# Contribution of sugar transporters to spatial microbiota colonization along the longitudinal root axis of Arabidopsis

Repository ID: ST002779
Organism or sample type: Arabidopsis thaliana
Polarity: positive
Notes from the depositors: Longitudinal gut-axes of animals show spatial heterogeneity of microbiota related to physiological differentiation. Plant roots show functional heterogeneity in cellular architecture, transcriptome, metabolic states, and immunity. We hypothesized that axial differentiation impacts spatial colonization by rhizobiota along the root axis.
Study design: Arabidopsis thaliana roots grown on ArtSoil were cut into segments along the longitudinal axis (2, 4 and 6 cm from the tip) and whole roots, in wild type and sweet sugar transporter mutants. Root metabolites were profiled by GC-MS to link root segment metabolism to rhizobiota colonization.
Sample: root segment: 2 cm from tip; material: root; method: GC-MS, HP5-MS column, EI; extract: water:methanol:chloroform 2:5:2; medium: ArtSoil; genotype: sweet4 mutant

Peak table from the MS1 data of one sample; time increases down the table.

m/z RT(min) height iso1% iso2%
231.1 12.50 5.3e3 - -
189.0 12.50 3.2e3 - -
157.0 12.50 1.8e3 - -
219.0 12.51 1.6e3 - -
83.0 12.51 1.6e3 - -
205.1 12.54 3.8e3 - -
306.1 12.54 2.3e3 - -
190.0 12.54 1.8e3 - -
191.0 12.54 3.1e3 - -
233.1 12.54 1.9e3 - -
218.0 12.54 1.9e3 - -
204.1 12.55 3.1e3 - -
217.1 12.55 5.7e3 - -
243.1 12.55 3.0e3 - -
335.1 12.55 2.4e3 29 -
275.1 12.63 2.8e3 - -
245.1 12.65 8.6e3 - -
261.0 12.66 1.5e3 - -
61.0 12.66 3.1e3 - -
140.0 12.66 1.7e3 - -
363.1 12.67 2.9e3 38 -
242.1 12.67 2.6e3 - -
90.0 12.67 2.0e3 - -
192.0 12.67 1.7e3 - -
215.1 12.67 1.3e4 - -
333.1 12.67 1.2e4 33 -
130.0 12.67 1.2e4 - -
118.1 12.67 1.1e4 - -
114.0 12.67 9.7e3 - -
216.1 12.67 9.2e3 - -
204.1 12.67 9.1e3 - -
203.1 12.67 9.0e3 - -
72.1 12.67 8.3e3 - -
172.0 12.67 7.3e3 - -
259.1 12.67 7.2e3 - -
144.0 12.67 6.7e3 - -
101.0 12.67 6.4e3 - -
214.1 12.67 5.8e3 - -
316.1 12.67 4.9e3 - -
335.1 12.67 4.6e3 - -
84.0 12.67 4.5e3 - -
169.1 12.67 4.3e3 - -
174.0 12.67 3.9e3 - -
125.0 12.67 3.7e3 - -
98.0 12.67 3.6e3 - -
205.1 12.67 3.4e3 - -
229.1 12.67 3.2e3 - -
260.1 12.67 3.2e3 - -
86.0 12.67 2.9e3 - -
171.0 12.67 2.8e3 - -
158.1 12.67 2.6e3 - -
199.0 12.67 2.4e3 - -
157.0 12.67 2.3e3 - -
156.0 12.67 2.3e3 - -
173.0 12.67 2.3e3 - -
262.0 12.67 2.2e3 - -
206.0 12.67 2.1e3 - -
317.1 12.67 2.0e3 - -
263.0 12.67 1.9e3 - -
145.0 12.67 1.9e3 - -
163.0 12.67 1.9e3 - -
201.1 12.67 1.9e3 - -
292.1 12.67 1.6e3 - -
115.1 12.67 1.5e4 - -
103.0 12.67 1.4e4 14 -
217.1 12.67 1.2e4 - -
243.1 12.67 1.1e4 - -
348.2 12.67 1.1e4 36 18
305.1 12.67 9.2e3 28 -
246.1 12.67 7.7e3 27 27
128.0 12.67 7.5e3 - -
102.0 12.67 5.8e3 - -
307.1 12.67 5.4e3 - -
129.0 12.67 5.3e3 - -
191.0 12.67 5.0e3 - -
336.1 12.67 4.8e3 38 17
244.0 12.67 4.3e3 - -
70.0 12.67 3.8e3 - -
347.1 12.67 3.6e3 - -
119.0 12.67 3.2e3 - -
154.0 12.67 2.6e3 - -
135.0 12.67 2.3e3 - -
170.0 12.67 2.2e3 - -
99.0 12.67 2.1e3 - -
319.1 12.67 2.0e3 26 25
408.2 12.68 7.1e3 42 25
155.0 12.68 2.8e3 - -
273.0 12.68 1.9e3 - -
272.0 12.68 1.6e3 - -
271.0 12.68 5.0e3 - -
221.0 12.68 4.3e3 26 19
451.1 12.69 3.0e3 34 16
244.1 12.73 2.4e3 - -
346.0 12.73 1.7e3 - -
83.0 12.74 2.2e3 - -
174.1 12.75 3.3e3 - -
197.1 12.79 2.3e3 - -
205.1 12.82 3.5e3 - -
233.1 12.82 2.0e3 - -
307.1 12.82 1.4e4 28 16
187.1 12.82 2.0e3 - -
189.0 12.83 6.3e3 - -
277.1 12.83 3.1e3 - -
303.0 12.83 1.9e3 - -
169.0 12.83 2.0e3 - -
204.0 12.84 6.3e3 - -
333.1 12.85 1.8e3 35 19
113.0 12.86 3.5e3 - -
231.1 12.86 2.2e3 - -
91.0 12.86 2.1e3 - -
84.1 12.86 1.4e4 - -
83.1 12.86 1.1e4 - -
275.1 12.86 6.0e3 - -
230.1 12.86 4.6e3 - -
145.0 12.86 4.2e3 - -
172.1 12.86 3.9e3 - -
160.0 12.86 3.5e3 - -
140.0 12.86 3.1e3 - -
142.0 12.86 3.0e3 - -
186.0 12.86 2.5e3 - -
289.1 12.86 1.5e3 - -
157.0 12.86 1.3e4 - -
74.0 12.86 1.2e4 - -
90.1 12.86 1.1e4 - -
158.0 12.86 9.4e3 - -
229.1 12.86 9.1e3 - -
115.0 12.86 4.5e3 - -
139.0 12.86 3.9e3 - -
258.1 12.86 3.4e3 - -
243.1 12.86 3.1e3 - -
185.0 12.86 2.6e3 - -
61.0 12.86 2.6e3 - -
159.0 12.86 2.3e3 - -
259.0 12.86 1.5e3 - -
220.0 12.87 2.8e3 - -
257.0 12.87 2.7e3 - -
181.0 12.89 2.5e3 - -
166.0 12.90 3.3e3 - -
255.0 12.90 2.2e3 22 -
116.0 12.90 1.2e4 - -
85.1 12.90 8.1e3 - -
109.0 12.90 3.6e3 - -
224.1 12.90 2.5e3 27 -
128.1 12.90 1.1e4 - -
183.0 12.90 3.4e3 - -
98.0 12.90 2.7e3 - -
188.0 12.90 2.6e3 - -
144.1 12.90 2.5e3 - -
211.0 12.90 2.4e3 - -
216.0 12.90 2.4e3 - -
273.0 12.90 1.9e3 - -
114.0 12.90 1.9e3 - -
316.1 12.90 1.9e3 - -
232.1 12.91 4.7e3 - -
110.0 12.91 2.2e3 - -
233.1 12.91 1.9e3 - -
169.0 12.91 1.6e3 - -
165.0 12.91 2.2e3 - -
292.2 12.91 1.3e4 26 8
221.1 12.91 6.1e3 26 10
243.1 12.91 1.9e3 - -
261.0 12.91 1.8e3 - -
129.0 12.92 1.1e4 - -
306.1 12.92 4.2e3 - -
145.0 12.92 4.1e3 - -
244.1 12.92 2.6e3 - -
307.1 12.92 2.4e3 - -
203.0 12.92 1.9e3 - -
271.0 12.92 1.7e3 - -
288.1 12.92 3.3e3 27 -
219.1 12.92 2.9e3 - -
171.0 12.92 2.8e3 - -
272.1 12.92 2.4e3 - -
275.1 12.92 1.2e4 25 -
89.0 12.92 2.8e3 - -
151.1 12.95 1.6e3 - -
143.0 12.96 2.9e3 - -
81.0 12.96 2.1e3 - -
220.0 12.96 2.0e3 - -
109.0 12.96 2.0e3 - -
231.1 12.96 6.8e3 - -
99.1 12.96 4.2e3 - -
98.0 12.96 3.2e3 - -
137.0 12.96 3.0e3 - -
96.0 12.96 2.4e3 - -
95.0 12.96 2.0e3 - -
348.1 12.96 1.7e3 - -
160.0 12.96 1.2e4 - -
123.1 12.96 3.1e3 - -
179.1 12.96 2.6e3 - -
82.0 12.96 2.6e3 - -
226.9 12.96 1.6e3 - -
189.0 12.97 7.2e3 - -
321.1 12.97 5.9e3 35 18
128.0 12.97 5.6e3 - -
146.1 12.97 4.7e3 - -
161.0 12.97 3.2e3 - -
278.1 12.97 2.8e3 - -
144.1 12.97 2.8e3 - -
180.1 12.97 2.4e3 - -
111.1 12.97 2.3e3 - -
305.1 12.97 2.2e3 - -
274.0 12.97 1.9e3 - -
167.0 12.97 1.8e3 - -
292.2 12.97 1.7e3 - -
138.0 12.97 1.6e3 - -
362.2 12.97 7.5e3 36 19
230.1 12.97 6.9e3 - -
102.0 12.97 6.6e3 - -
232.1 12.97 3.5e3 - -
245.1 12.97 3.4e3 - -
259.0 12.97 3.3e3 - -
257.0 12.97 2.6e3 - -
154.0 12.97 2.1e3 - -
162.0 12.97 2.1e3 - -
233.1 12.97 1.9e3 - -
293.0 12.97 1.7e3 - -
258.1 12.97 3.7e3 - -
255.1 12.99 4.3e3 - -
345.1 12.99 4.9e3 31 19
309.0 12.99 2.1e3 24 -
307.1 13.01 3.5e3 - -
319.1 13.01 3.1e3 - -
113.1 13.02 1.6e4 - -
114.1 13.02 1.4e4 - -
86.0 13.02 7.1e3 - -
84.1 13.02 5.0e3 - -
224.0 13.02 3.3e3 23 19
139.0 13.02 3.2e3 - -
112.0 13.02 2.3e3 - -
165.0 13.02 1.6e3 - -
72.1 13.02 5.6e3 - -
98.1 13.02 4.6e3 - -
267.0 13.02 4.6e3 24 -
70.0 13.02 4.2e3 - -
236.0 13.02 2.7e3 21 23
252.0 13.02 2.7e3 - -
99.1 13.02 2.0e3 - -
272.0 13.03 2.0e3 - -
101.0 13.03 5.4e3 - -
81.0 13.03 2.6e3 - -
159.0 13.03 2.2e3 - -
305.1 13.03 1.6e3 - -
189.0 13.04 1.6e4 23 -
103.0 13.04 1.2e4 - -
133.0 13.04 1.0e4 - -
243.1 13.04 7.7e3 - -
143.0 13.04 6.5e3 - -
161.0 13.04 5.4e3 15 29
155.0 13.04 4.2e3 - -
142.0 13.04 3.7e3 - -
171.0 13.04 3.7e3 - -
116.0 13.04 3.4e3 - -
317.1 13.04 2.9e3 - -
245.1 13.04 2.6e3 - -
183.0 13.04 2.0e3 - -
332.1 13.04 2.0e3 - -
273.0 13.04 1.9e3 - -
231.0 13.04 1.9e3 - -
169.0 13.04 1.8e3 - -
215.0 13.04 1.5e3 - -
117.0 13.04 7.8e3 - -
203.1 13.04 1.8e3 - -
177.0 13.04 1.8e3 - -
244.1 13.04 2.7e3 - -
170.0 13.04 1.5e3 - -
260.1 13.05 1.1e4 27 15
128.0 13.05 3.5e3 - -
96.0 13.06 1.6e3 - -
242.2 13.06 9.1e3 - -
330.1 13.07 1.5e3 - -
221.1 13.08 1.4e4 23 12
207.0 13.08 8.1e3 21 16
295.1 13.08 5.4e3 31 22
281.0 13.08 4.3e3 - -
369.1 13.08 3.0e3 36 25
341.0 13.08 2.5e3 37 -
326.9 13.08 2.0e3 - -
319.1 13.08 2.4e3 - -
157.0 13.09 3.0e3 - -
173.1 13.09 3.9e3 - -
269.0 13.10 1.6e3 - -
159.0 13.11 1.6e3 - -
212.1 13.13 2.4e3 - -
197.1 13.13 4.4e3 21 -
146.1 13.20 3.5e3 - -
299.0 13.23 1.9e3 - -
202.1 13.25 5.2e3 - -
190.1 13.25 1.4e4 - -
304.1 13.25 8.2e3 - -
345.1 13.25 7.8e3 - -
113.0 13.25 7.4e3 - -
306.1 13.25 6.9e3 - -
72.1 13.25 6.9e3 - -
230.1 13.25 6.4e3 - -
115.0 13.25 5.7e3 - -
305.1 13.25 5.7e3 - -
214.1 13.25 3.6e3 - -
112.0 13.25 3.3e3 - -
150.0 13.25 3.2e3 - -
84.0 13.25 3.1e3 - -
135.0 13.25 3.0e3 - -
260.0 13.25 2.9e3 - -
212.1 13.25 2.7e3 - -
159.0 13.25 2.5e3 - -
257.0 13.25 2.3e3 - -
246.1 13.25 2.1e3 - -
271.1 13.25 1.8e3 - -
188.1 13.26 1.2e4 - -
344.2 13.26 1.0e4 - -
139.1 13.26 8.9e3 - -
100.0 13.26 8.2e3 - -
221.1 13.26 8.0e3 20 15
211.1 13.26 7.3e3 - -
329.1 13.26 7.1e3 36 -
116.0 13.26 7.0e3 - -
245.1 13.26 6.4e3 - -
301.1 13.26 6.2e3 32 26
244.1 13.26 5.8e3 - -
158.0 13.26 5.5e3 - -
132.0 13.26 5.2e3 - -
200.1 13.26 4.7e3 - -
434.2 13.26 4.6e3 33 18
419.2 13.26 4.4e3 43 22
346.2 13.26 4.1e3 - -
114.0 13.26 3.7e3 - -
145.1 13.26 3.5e3 - -
255.0 13.26 3.3e3 - -
177.0 13.26 3.2e3 19 -
231.1 13.26 2.9e3 - -
163.0 13.26 2.9e3 21 -
215.0 13.26 2.8e3 - -
288.1 13.26 2.7e3 - -
201.0 13.26 2.6e3 - -
331.1 13.26 2.6e3 - -
140.0 13.26 2.5e3 - -
144.0 13.26 2.5e3 - -
173.0 13.26 2.3e3 - -
347.1 13.26 2.2e3 26 -
83.0 13.26 1.9e3 - -
213.0 13.26 1.8e3 - -
81.0 13.26 1.6e3 - -
141.0 13.26 1.6e3 - -
293.0 13.26 1.5e3 33 -
130.0 13.26 1.2e4 - -
291.1 13.26 5.8e3 - -
422.2 13.26 5.8e3 42 21
89.0 13.26 5.4e3 - -
172.0 13.26 5.2e3 - -
143.0 13.26 4.0e3 - -
160.0 13.26 3.5e3 - -
161.0 13.26 3.5e3 - -
292.0 13.26 2.5e3 - -
395.1 13.26 2.4e3 - -
151.0 13.26 2.3e3 - -
90.0 13.26 1.6e3 - -
175.0 13.26 5.1e3 - -
142.0 13.26 2.7e3 - -
170.0 13.26 2.2e3 - -
153.0 13.26 2.2e3 - -
88.0 13.26 1.8e3 - -
99.0 13.26 1.7e3 - -
146.1 13.27 1.5e4 - -
101.0 13.27 1.3e4 - -
102.0 13.27 6.3e3 - -
154.0 13.27 5.2e3 - -
185.1 13.27 2.5e3 - -
91.0 13.27 2.5e3 - -
93.0 13.27 2.2e3 - -
63.0 13.27 1.6e3 - -
174.1 13.28 3.9e3 - -
349.1 13.28 1.7e3 - -
257.1 13.30 2.6e3 - -
146.0 13.36 3.6e3 - -
271.1 13.37 1.7e3 - -
295.1 13.39 2.3e3 33 15
305.1 13.40 1.8e3 - -
394.2 13.41 3.7e3 - -
205.1 13.42 1.3e4 22 -
217.0 13.42 1.1e4 23 13
189.0 13.42 3.1e3 - -
319.1 13.42 2.3e3 - -
395.1 13.42 1.7e3 - -
101.0 13.42 4.2e3 - -
333.1 13.42 2.3e3 - -
232.0 13.42 1.6e3 - -
116.0 13.43 9.1e3 - -
88.0 13.43 1.7e3 - -
161.0 13.43 3.6e3 21 -
345.1 13.44 2.2e3 - -
243.0 13.44 2.1e3 - -
259.1 13.49 1.1e4 23 13
349.2 13.49 9.4e3 34 24
186.1 13.51 1.0e4 - -
341.1 13.51 4.4e3 - -
187.0 13.51 3.6e3 - -
265.0 13.51 1.6e3 - -
278.1 13.51 1.9e3 - -
221.1 13.52 1.1e4 - -
335.1 13.52 9.2e3 24 7
